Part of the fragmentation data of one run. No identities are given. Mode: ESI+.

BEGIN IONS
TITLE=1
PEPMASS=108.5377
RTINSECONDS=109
79.059 83
87.002 88
87.023 25
97.991 82
98.012 88
105.014 100
END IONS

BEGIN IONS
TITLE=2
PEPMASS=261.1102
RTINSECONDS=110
98.979 22
127.006 15
130.053 16
132.100 30
143.992 28
148.020 19
149.060 19
159.095 17
170.065 21
170.139 16
186.058 17
190.071 16
196.138 21
209.150 20
215.051 18
225.105 16
227.054 16
243.054 17
244.121 24
245.011 16
245.103 27
261.114 100
END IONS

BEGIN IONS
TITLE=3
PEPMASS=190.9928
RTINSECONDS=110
87.045 24
102.057 27
113.032 30
113.964 22
121.975 22
130.089 73
137.062 22
139.051 28
143.998 24
144.108 25
149.038 23
149.957 24
154.967 22
155.081 23
157.078 27
164.979 22
167.978 100
171.090 25
172.098 22
173.056 29
183.070 28
189.086 24
END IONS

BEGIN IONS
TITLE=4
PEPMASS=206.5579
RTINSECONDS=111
105.034 100
106.036 39
111.040 39
112.083 41
117.003 45
118.065 48
126.049 51
138.045 51
147.062 37
155.106 42
162.013 52
165.961 41
166.031 51
166.096 59
177.092 51
178.998 80
185.088 37
188.005 48
188.076 59
189.026 45
198.067 40
204.058 61
END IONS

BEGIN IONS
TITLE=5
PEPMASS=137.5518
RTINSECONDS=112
79.020 35
88.024 67
98.975 55
109.062 51
109.992 5
115.024 72
116.960 35
120.969 9
121.037 100
124.948 35
125.041 78
126.044 47
134.010 51
END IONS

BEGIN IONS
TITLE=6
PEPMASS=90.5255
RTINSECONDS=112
79.019 46
79.517 28
85.522 26
88.023 100
88.268 10
88.524 33
END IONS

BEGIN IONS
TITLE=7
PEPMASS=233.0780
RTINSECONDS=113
105.031 28
106.038 20
109.064 18
112.121 19
115.088 15
121.083 14
125.059 20
135.057 19
146.041 19
155.071 17
169.968 21
172.983 22
174.109 16
180.009 17
193.048 17
197.011 19
197.153 17
207.039 17
217.143 20
220.124 20
221.149 15
233.078 100
END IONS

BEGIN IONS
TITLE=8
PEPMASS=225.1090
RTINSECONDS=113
95.083 88
97.064 87
119.089 100
128.075 75
130.088 68
140.996 71
141.957 84
155.034 77
156.140 96
160.984 64
180.014 61
180.992 62
184.926 62
191.144 62
193.095 75
200.858 65
203.062 72
207.010 80
207.142 84
207.188 83
208.013 62
209.029 67
END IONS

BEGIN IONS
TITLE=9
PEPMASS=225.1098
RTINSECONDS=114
95.092 26
97.027 25
97.064 23
101.952 29
105.034 27
111.111 24
121.064 26
125.097 34
132.083 34
133.100 27
139.047 28
141.957 28
144.106 27
179.000 27
180.062 30
201.081 24
202.040 27
203.056 25
205.058 26
206.070 30
207.142 24
225.111 100
END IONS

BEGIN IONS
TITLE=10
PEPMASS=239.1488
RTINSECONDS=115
89.058 53
105.034 42
106.040 25
117.089 24
121.037 19
123.040 22
133.087 42
139.051 41
162.907 27
163.074 100
164.079 20
172.074 21
181.107 23
182.034 20
195.123 26
207.058 21
218.053 27
221.034 22
221.114 19
226.261 24
232.094 25
239.147 79
END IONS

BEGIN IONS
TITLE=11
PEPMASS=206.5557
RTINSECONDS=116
105.036 57
106.038 56
107.047 55
114.968 55
120.079 100
159.088 45
160.989 53
165.130 58
167.034 62
172.092 58
176.067 45
177.174 62
183.062 87
183.993 50
184.046 69
184.964 59
185.064 85
194.066 57
195.048 51
197.044 53
203.059 67
204.049 50
END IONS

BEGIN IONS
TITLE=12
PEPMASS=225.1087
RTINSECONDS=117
99.007 17
130.087 15
139.048 17
139.072 14
140.068 19
144.049 14
159.003 15
159.969 17
165.053 18
165.133 17
181.085 16
184.075 17
184.969 18
193.068 17
201.078 26
202.980 15
207.139 17
209.153 13
213.093 20
215.061 43
219.099 15
225.109 100
END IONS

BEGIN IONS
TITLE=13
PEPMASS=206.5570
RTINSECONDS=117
88.994 40
102.051 33
105.033 100
106.039 76
120.081 43
124.086 40
125.053 42
125.985 36
127.001 36
129.104 39
130.049 42
141.089 32
141.980 36
149.094 34
167.000 34
183.973 31
186.028 42
188.067 31
191.078 44
193.978 36
194.915 31
195.056 32
END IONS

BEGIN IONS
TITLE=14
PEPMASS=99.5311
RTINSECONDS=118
78.002 38
79.015 41
87.002 35
88.022 100
90.952 31
97.029 39
END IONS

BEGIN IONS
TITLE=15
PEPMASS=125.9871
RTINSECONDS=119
84.048 69
84.960 100
102.862 15
102.991 56
108.045 29
124.050 97
END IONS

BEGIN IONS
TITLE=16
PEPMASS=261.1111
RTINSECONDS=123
104.050 17
123.080 17
130.105 15
132.081 14
144.000 15
147.083 17
148.093 17
165.130 18
170.054 17
187.150 16
188.067 42
192.047 16
198.168 15
203.031 20
207.022 17
225.048 15
228.137 17
229.084 14
244.111 17
249.140 16
251.099 17
261.114 100
END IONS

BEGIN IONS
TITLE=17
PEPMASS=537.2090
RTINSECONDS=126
100.076 5
105.035 5
110.076 4
183.105 5
199.094 4
203.042 5
223.066 5
225.107 11
231.056 5
244.007 5
273.018 5
297.811 4
310.133 5
311.132 4
335.185 5
337.104 100
338.108 15
339.108 11
356.051 5
412.147 4
448.216 5
489.144 5
END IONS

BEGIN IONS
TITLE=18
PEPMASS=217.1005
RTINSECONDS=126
99.045 24
105.037 35
111.029 18
119.089 20
125.059 21
129.978 17
140.037 25
144.080 61
157.053 18
165.095 36
166.995 18
176.936 18
177.979 16
182.095 17
183.103 100
184.104 33
189.053 17
194.939 20
195.070 19
195.093 19
201.112 23
215.027 26
END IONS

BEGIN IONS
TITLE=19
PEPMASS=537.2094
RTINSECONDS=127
185.107 6
192.086 7
194.064 6
209.161 7
223.127 7
225.111 16
266.104 6
295.987 6
320.035 6
332.145 6
337.104 100
337.166 8
338.110 24
357.072 7
361.118 6
380.097 6
381.964 6
391.209 6
436.687 7
484.997 6
496.081 8
520.009 6
END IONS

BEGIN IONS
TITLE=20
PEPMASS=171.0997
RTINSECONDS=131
76.009 8
79.053 5
84.958 6
85.879 5
104.024 8
109.026 9
128.079 6
130.008 16
132.040 9
141.983 7
142.061 7
143.089 10
144.027 9
148.032 5
148.989 6
150.018 5
153.021 7
153.096 7
160.042 7
162.008 7
167.988 5
171.099 100
END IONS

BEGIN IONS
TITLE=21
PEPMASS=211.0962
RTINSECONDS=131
97.991 20
103.041 25
105.033 91
110.973 20
112.050 30
113.098 26
125.992 27
130.089 27
131.046 21
138.028 25
149.059 100
150.062 35
165.097 19
167.062 20
173.952 28
179.007 21
186.984 22
187.117 19
191.103 22
193.082 19
197.016 24
211.093 51
END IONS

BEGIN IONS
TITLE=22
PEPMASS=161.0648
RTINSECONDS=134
96.085 10
97.965 11
101.063 14
105.035 13
116.031 15
123.120 11
124.050 28
125.060 17
125.986 10
126.044 15
130.028 9
132.150 9
137.091 11
137.984 10
139.985 17
142.078 11
143.071 21
143.963 10
147.050 10
148.035 11
151.060 11
161.065 100
END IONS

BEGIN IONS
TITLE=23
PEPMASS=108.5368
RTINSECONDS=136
81.936 10
86.997 14
95.032 100
97.987 52
106.034 87
END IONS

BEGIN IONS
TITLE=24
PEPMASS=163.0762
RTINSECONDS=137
81.003 32
85.053 36
95.049 33
97.991 32
98.942 30
98.993 32
105.034 100
116.005 27
121.973 38
122.017 32
124.061 30
126.089 33
134.040 40
139.034 39
139.980 59
140.058 46
146.058 29
148.035 34
149.976 42
152.047 39
161.063 35
163.077 58
END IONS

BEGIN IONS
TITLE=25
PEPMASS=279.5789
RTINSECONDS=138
109.098 8
113.098 14
126.970 9
153.023 8
168.043 9
183.067 8
185.019 9
185.079 18
190.991 8
194.071 10
197.075 11
211.056 10
212.070 8
223.102 9
224.065 9
252.994 9
259.066 24
263.090 9
268.070 100
269.070 11
274.917 16
277.078 18
END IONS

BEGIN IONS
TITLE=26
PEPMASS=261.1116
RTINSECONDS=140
97.994 19
100.040 19
102.057 19
125.055 21
127.080 20
132.106 23
142.996 19
143.084 22
143.997 34
150.132 17
156.085 17
165.095 25
172.035 19
183.060 18
190.063 19
196.134 34
203.059 20
219.055 18
221.049 18
225.121 28
230.159 18
261.111 100
END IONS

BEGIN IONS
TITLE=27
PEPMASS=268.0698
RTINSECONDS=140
95.091 80
105.029 69
110.070 78
111.079 73
115.092 85
120.078 84
177.099 71
181.010 91
203.078 76
204.057 68
215.109 70
219.853 71
221.025 65
223.140 69
227.078 100
229.216 94
231.147 68
238.105 100
242.054 66
247.044 69
253.062 65
268.068 75
END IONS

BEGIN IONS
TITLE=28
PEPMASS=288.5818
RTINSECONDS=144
97.001 27
97.027 27
99.078 36
124.990 26
143.122 29
153.057 35
157.095 28
160.005 26
176.914 27
177.064 50
181.045 29
186.090 31
196.005 27
196.055 30
206.113 38
224.163 46
225.164 26
225.989 26
242.173 100
243.067 33
246.067 34
287.080 88
END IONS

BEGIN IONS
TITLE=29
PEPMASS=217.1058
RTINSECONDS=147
91.056 23
92.057 20
97.065 21
105.034 22
115.977 21
129.021 19
139.076 24
140.080 21
165.048 19
179.004 33
183.104 20
183.136 43
185.061 25
185.784 20
187.071 36
194.968 21
197.008 29
200.137 24
200.929 22
204.060 30
209.124 19
217.106 100
END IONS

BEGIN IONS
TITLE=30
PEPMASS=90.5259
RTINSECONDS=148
76.514 31
79.017 45
88.024 100
88.526 35
88.732 5
90.530 27
END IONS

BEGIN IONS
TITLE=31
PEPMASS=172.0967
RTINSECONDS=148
87.055 100
87.082 42
94.019 45
95.049 43
99.009 41
112.075 43
112.997 53
114.096 49
130.010 41
135.102 52
139.034 52
140.021 51
143.115 54
143.999 50
148.023 51
150.015 43
153.060 46
153.092 46
155.104 72
159.967 41
160.055 46
172.095 91
END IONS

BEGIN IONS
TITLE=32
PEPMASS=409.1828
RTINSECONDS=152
119.050 12
141.105 12
143.103 13
161.035 12
166.089 14
212.099 14
221.069 14
229.100 12
243.055 12
249.058 11
251.193 12
254.068 12
257.152 14
304.053 12
325.655 13
335.101 13
337.127 12
341.232 12
354.061 15
389.194 11
407.060 17
409.181 100
END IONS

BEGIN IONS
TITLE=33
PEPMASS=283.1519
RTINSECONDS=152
85.066 23
96.087 20
112.954 20
116.107 26
137.056 20
143.084 22
159.115 33
172.884 20
179.044 20
209.118 33
212.997 23
222.084 27
243.051 32
246.045 24
248.061 21
251.168 21
254.167 29
261.064 21
265.150 36
267.163 21
273.041 23
283.150 100
END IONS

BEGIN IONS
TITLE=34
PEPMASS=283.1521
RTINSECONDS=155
109.102 8
111.867 8
142.960 10
181.018 8
186.126 8
203.121 8
234.045 8
239.066 9
243.060 11
249.092 8
250.938 10
250.976 8
251.089 10
264.078 9
265.115 8
265.142 13
265.249 12
266.149 8
267.163 9
268.077 8
281.159 8
283.151 100
END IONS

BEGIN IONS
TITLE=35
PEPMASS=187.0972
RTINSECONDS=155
84.084 60
86.096 78
105.067 43
109.096 34
122.052 38
123.082 100
124.083 39
128.012 40
129.100 34
141.093 43
145.000 35
148.023 38
163.970 48
166.069 38
169.018 37
169.084 61
170.092 36
172.100 40
173.116 47
178.045 57
181.950 40
187.098 86
END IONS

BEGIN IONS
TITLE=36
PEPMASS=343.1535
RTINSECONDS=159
86.098 11
105.034 11
123.080 9
127.109 9
129.053 9
163.076 100
164.080 14
167.065 9
181.053 22
193.062 9
204.126 10
209.023 10
209.095 9
213.084 9
218.070 9
227.108 9
232.054 8
250.083 10
278.134 10
283.153 10
324.178 10
327.120 15
END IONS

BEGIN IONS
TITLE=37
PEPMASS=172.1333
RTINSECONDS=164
84.958 28
95.082 34
97.991 43
109.103 74
117.067 34
121.116 30
131.953 32
132.004 39
138.026 32
139.988 34
142.061 39
147.038 37
147.074 34
148.022 36
150.010 35
150.030 47
151.028 38
154.119 34
155.109 67
156.058 26
161.012 34
172.130 100
END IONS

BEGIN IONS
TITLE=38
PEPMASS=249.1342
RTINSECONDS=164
87.001 39
111.084 51
136.092 35
149.079 36
157.087 89
164.094 40
167.113 45
173.072 45
185.123 76
193.123 39
195.037 37
195.144 38
197.092 35
212.079 48
213.043 60
213.114 100
228.107 45
229.114 36
231.055 76
231.121 73
231.147 37
239.113 35
END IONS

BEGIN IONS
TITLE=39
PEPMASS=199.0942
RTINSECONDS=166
95.084 17
98.105 17
107.047 16
111.044 21
113.096 20
116.985 20
125.093 17
130.065 15
131.972 18
135.085 18
153.094 21
155.074 19
157.028 16
157.071 21
160.075 31
167.052 19
171.014 15
181.088 14
183.140 17
196.102 26
196.963 18
199.093 100
END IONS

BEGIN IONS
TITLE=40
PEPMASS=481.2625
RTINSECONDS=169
109.062 9
153.126 9
178.083 8
182.090 10
184.071 12
207.059 9
226.070 9
238.084 14
265.158 9
267.152 10
291.046 9
304.099 9
322.202 9
326.653 9
337.101 13
351.131 9
381.009 9
384.155 9
394.099 9
466.228 9
475.222 11
481.263 100
END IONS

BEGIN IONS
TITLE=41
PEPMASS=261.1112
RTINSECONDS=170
107.084 59
112.992 70
114.058 61
135.080 79
151.074 73
152.114 65
179.100 60
191.059 60
197.100 76
197.122 63
203.068 83
205.067 69
207.113 75
209.159 73
211.870 76
219.202 60
220.023 64
226.117 100
234.073 66
243.083 65
243.148 73
243.176 60
END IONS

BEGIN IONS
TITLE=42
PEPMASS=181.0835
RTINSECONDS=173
97.991 18
109.067 18
121.103 25
123.082 22
137.095 19
139.034 23
139.109 22
140.044 19
140.982 24
141.044 27
142.063 19
144.983 21
156.993 19
159.048 21
159.068 21
159.970 22
159.992 22
160.015 19
165.071 28
171.053 22
171.079 25
181.084 100
END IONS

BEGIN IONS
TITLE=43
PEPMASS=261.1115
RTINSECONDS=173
84.113 23
95.051 29
99.044 26
119.089 23
129.053 21
130.101 20
143.995 20
166.087 20
166.128 20
167.111 20
187.044 30
197.117 21
207.105 20
207.135 40
209.143 22
217.023 22
227.164 41
229.033 23
245.168 22
246.136 22
252.127 22
261.110 100
END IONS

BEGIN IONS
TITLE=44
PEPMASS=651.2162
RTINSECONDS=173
149.055 7
194.235 8
211.133 9
220.068 10
254.056 8
285.023 9
286.068 7
291.124 7
293.020 7
307.113 15
307.150 11
309.163 8
310.182 8
337.106 100
337.197 8
338.109 16
367.139 8
390.069 8
405.145 9
499.132 8
647.651 7
649.043 9
END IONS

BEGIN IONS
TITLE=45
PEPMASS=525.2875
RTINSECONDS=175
97.029 18
110.069 22
159.090 19
186.111 29
187.068 21
197.047 19
219.104 18
233.110 19
243.095 19
265.105 21
267.154 20
281.136 57
295.151 27
298.168 21
328.146 22
337.104 32
341.148 21
341.831 21
385.094 21
432.207 20
482.985 24
525.286 100
END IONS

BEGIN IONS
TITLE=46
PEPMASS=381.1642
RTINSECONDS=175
87.056 11
113.037 10
119.089 10
121.039 20
122.043 14
133.100 11
186.120 12
211.069 14
219.017 10
221.137 12
226.147 11
256.063 12
263.081 12
267.092 11
281.136 10
283.135 11
283.154 10
293.126 10
363.153 18
363.190 11
364.149 11
381.167 100
END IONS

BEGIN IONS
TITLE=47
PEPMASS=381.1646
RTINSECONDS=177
86.094 24
121.039 100
181.050 41
195.095 23
203.067 21
207.070 22
221.125 22
226.117 21
228.062 26
232.054 21
247.088 24
251.086 21
253.154 21
255.144 28
282.053 23
316.089 22
321.121 38
326.175 26
345.144 24
349.237 22
363.161 32
379.181 24
END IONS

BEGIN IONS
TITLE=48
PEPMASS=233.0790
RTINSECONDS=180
87.047 20
105.033 41
120.085 17
124.083 21
133.962 24
155.106 18
157.078 24
161.062 25
169.072 18
172.100 41
176.037 20
205.068 22
211.058 33
211.109 19
212.070 18
217.161 18
218.073 24
219.067 19
221.078 20
222.078 22
223.090 25
233.081 100
END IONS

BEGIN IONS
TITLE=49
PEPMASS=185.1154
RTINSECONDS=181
84.050 10
85.031 11
87.041 11
100.965 9
101.057 12
107.086 13
122.049 10
125.057 12
125.991 16
136.087 13
139.077 10
139.114 9
143.103 12
143.991 18
160.972 9
162.006 21
163.115 18
175.084 10
178.978 10
180.015 14
182.076 13
185.116 100
END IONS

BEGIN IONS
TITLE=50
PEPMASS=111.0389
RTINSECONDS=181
87.004 100
92.948 66
99.013 79
99.879 31
END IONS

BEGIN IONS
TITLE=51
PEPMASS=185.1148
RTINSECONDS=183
97.987 13
126.095 12
127.091 26
139.112 14
141.959 19
143.994 18
145.103 11
146.958 16
162.008 22
162.142 19
163.001 11
163.024 10
163.113 24
165.035 11
166.092 10
167.106 18
172.095 11
173.064 14
174.072 10
181.122 20
182.125 14
185.116 100
END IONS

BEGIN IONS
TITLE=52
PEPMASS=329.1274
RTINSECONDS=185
83.048 53
89.060 100
127.111 62
133.089 54
143.111 57
149.060 59
151.113 80
161.095 65
169.085 58
183.116 55
184.807 55
227.165 55
242.200 69
247.132 59
256.107 56
265.113 79
278.143 62
283.120 73
285.114 67
311.216 79
321.100 55
329.132 84
END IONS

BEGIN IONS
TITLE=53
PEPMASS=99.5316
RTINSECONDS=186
79.018 16
88.023 45
97.029 100
97.989 27
END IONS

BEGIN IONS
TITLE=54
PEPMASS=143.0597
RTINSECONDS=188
83.045 64
84.959 61
88.020 53
97.095 56
97.963 14
99.080 67
110.974 66
111.040 59
113.967 16
119.996 62
124.994 83
125.095 59
125.986 100
126.037 54
131.960 51
131.978 53
135.068 51
141.051 72
143.058 60
END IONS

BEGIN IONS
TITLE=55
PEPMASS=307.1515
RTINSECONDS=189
107.082 7
135.117 7
139.054 11
151.037 9
156.998 9
160.986 7
173.061 7
181.120 7
185.050 7
187.071 9
220.072 9
220.951 11
234.082 8
234.115 7
235.105 8
244.094 10
251.165 9
263.098 8
285.060 7
291.150 7
305.155 14
307.152 100
END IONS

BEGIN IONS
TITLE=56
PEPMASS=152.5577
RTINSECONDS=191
91.013 75
93.073 70
107.084 70
110.034 82
125.059 83
125.095 83
129.956 56
130.051 100
135.080 79
139.009 72
143.002 58
149.048 87
END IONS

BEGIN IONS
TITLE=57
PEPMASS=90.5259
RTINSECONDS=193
79.018 100
82.012 23
85.048 11
87.882 15
87.923 24
88.024 53
END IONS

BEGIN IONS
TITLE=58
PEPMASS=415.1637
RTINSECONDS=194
158.101 14
209.050 50
210.051 15
212.145 14
226.109 16
227.063 55
228.078 16
245.072 37
246.080 19
263.078 39
266.076 15
271.093 17
272.139 14
285.105 15
322.134 14
359.884 15
365.252 17
376.412 20
392.693 19
397.148 15
399.153 15
415.162 100
END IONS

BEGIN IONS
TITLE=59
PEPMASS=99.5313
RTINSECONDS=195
79.023 100
79.045 30
88.020 52
97.005 46
97.029 59
END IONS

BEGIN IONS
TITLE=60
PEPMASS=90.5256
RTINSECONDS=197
74.973 14
79.013 47
88.023 100
END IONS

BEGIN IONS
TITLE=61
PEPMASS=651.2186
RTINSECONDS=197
155.036 5
250.126 7
268.073 6
270.949 7
273.061 6
307.152 15
308.151 5
309.172 7
335.182 11
337.104 100
337.194 6
338.111 23
339.118 5
365.197 7
385.121 5
387.184 5
422.221 8
532.707 5
544.148 5
545.160 5
618.265 6
633.205 6
END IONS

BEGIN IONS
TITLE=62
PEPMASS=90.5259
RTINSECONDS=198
79.018 98
87.826 27
88.024 100
90.528 19
END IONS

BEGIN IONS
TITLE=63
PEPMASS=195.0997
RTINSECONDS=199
105.031 22
124.085 24
125.064 24
132.958 22
133.082 21
134.031 41
136.073 28
155.056 36
155.143 8
158.031 33
159.080 26
163.026 21
163.113 4
167.085 28
173.014 24
175.073 33
177.099 36
177.123 31
179.108 35
182.165 21
195.097 100
END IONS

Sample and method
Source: Homo sapiens
Mass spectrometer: maXis (Bruker Daltonics maXis series)
Preparation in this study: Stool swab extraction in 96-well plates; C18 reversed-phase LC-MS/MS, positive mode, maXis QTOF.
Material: human stool
Project: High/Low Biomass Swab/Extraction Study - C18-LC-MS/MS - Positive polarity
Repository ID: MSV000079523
